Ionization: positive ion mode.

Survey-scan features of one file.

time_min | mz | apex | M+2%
3.15 | 229.142 | 2.6e4 | -
3.17 | 182.191 | 2.3e6 | 1
3.17 | 182.435 | 4.7e4 | -
3.19 | 477.306 | 5.7e4 | -
3.19 | 120.080 | 3.4e4 | -
3.19 | 192.102 | 3.0e4 | -
3.21 | 430.244 | 5.4e4 | 4
3.25 | 232.169 | 5.1e4 | -
3.25 | 174.127 | 3.3e4 | -
3.33 | 185.114 | 2.0e5 | -
3.34 | 598.317 | 2.7e4 | -
3.39 | 726.916 | 1.7e5 | -
3.39 | 727.165 | 1.4e5 | -
3.39 | 726.668 | 9.7e4 | -
3.39 | 589.323 | 4.1e4 | -
3.39 | 969.211 | 3.0e4 | -
3.39 | 709.153 | 2.8e4 | -
3.39 | 736.153 | 2.6e4 | -
3.39 | 589.124 | 2.4e4 | -
3.39 | 733.912 | 3.7e4 | -
3.39 | 736.406 | 3.6e4 | -
3.39 | 589.522 | 2.5e4 | -
3.40 | 733.668 | 2.3e4 | -
3.41 | 744.672 | 1.0e5 | -
3.41 | 744.929 | 9.1e4 | -
3.41 | 744.426 | 5.8e4 | -
3.41 | 754.161 | 2.7e4 | -
3.41 | 603.534 | 2.6e4 | -
3.45 | 638.018 | 3.5e4 | -
3.52 | 214.918 | 1.0e6 | -
3.52 | 84.959 | 9.0e5 | -
3.52 | 186.923 | 2.0e5 | -
3.52 | 344.877 | 1.9e5 | -
3.52 | 232.928 | 1.0e5 | -
3.52 | 298.043 | 4.8e4 | -
3.52 | 88.952 | 2.3e4 | -
3.54 | 171.151 | 1.0e6 | -
3.54 | 218.212 | 9.1e4 | -
3.54 | 193.131 | 8.6e4 | -
3.61 | 97.991 | 5.2e4 | -
3.62 | 430.331 | 4.7e4 | -
3.71 | 596.077 | 2.9e4 | -
3.72 | 596.328 | 4.4e4 | -
4.01 | 214.918 | 9.7e5 | -
4.01 | 84.959 | 8.4e5 | -
4.01 | 186.923 | 1.9e5 | -
4.01 | 344.877 | 1.8e5 | -
4.01 | 232.928 | 9.2e4 | -
4.01 | 279.094 | 5.4e4 | -
4.01 | 298.042 | 4.5e4 | -
4.02 | 452.311 | 3.4e4 | -
4.11 | 452.312 | 2.9e4 | -
4.23 | 452.311 | 3.1e4 | -
4.24 | 382.153 | 2.4e4 | -
4.26 | 246.241 | 1.4e5 | -
4.27 | 187.127 | 1.1e6 | 3
4.28 | 435.167 | 2.5e5 | 49
4.28 | 479.143 | 4.1e4 | -
4.28 | 470.136 | 4.0e4 | 82
4.29 | 481.143 | 4.4e4 | 8
4.31 | 353.230 | 5.1e4 | -
4.31 | 369.194 | 3.4e4 | -
4.35 | 199.180 | 4.8e5 | 1
4.35 | 221.163 | 5.2e4 | -
4.40 | 261.110 | 1.9e5 | -
4.50 | 142.976 | 3.6e4 | -
4.51 | 214.918 | 1.0e6 | -
4.51 | 84.959 | 9.2e5 | -
4.51 | 186.923 | 2.1e5 | -
4.51 | 344.878 | 1.9e5 | -
4.51 | 232.928 | 9.5e4 | -
4.51 | 279.095 | 5.5e4 | -
4.51 | 298.043 | 4.1e4 | -
4.51 | 362.888 | 2.8e4 | -
4.66 | 158.154 | 1.2e5 | -
4.71 | 225.195 | 4.5e4 | -
4.84 | 265.103 | 2.9e4 | -
4.86 | 309.132 | 9.4e4 | 2
4.89 | 274.273 | 3.5e5 | 1
4.89 | 130.966 | 3.0e4 | -
4.90 | 299.183 | 3.2e4 | -
4.92 | 230.246 | 3.0e4 | -
4.95 | 290.270 | 8.9e4 | 1
5.01 | 214.918 | 1.0e6 | -
5.01 | 84.959 | 8.9e5 | -
5.01 | 232.929 | 9.7e4 | -
5.01 | 279.094 | 5.7e4 | -
5.01 | 298.043 | 4.2e4 | -
5.01 | 88.951 | 2.4e4 | -
5.02 | 125.987 | 2.0e5 | -
5.06 | 200.236 | 4.9e4 | -
5.11 | 215.158 | 4.3e5 | 3
5.11 | 491.228 | 2.5e5 | 48
5.11 | 535.205 | 6.1e4 | 106
5.11 | 242.285 | 2.0e5 | -
5.11 | 216.158 | 4.1e4 | -
5.15 | 214.252 | 6.8e4 | -
5.21 | 230.246 | 2.6e4 | -
5.27 | 158.026 | 2.7e4 | -
5.32 | 280.263 | 2.8e4 | -
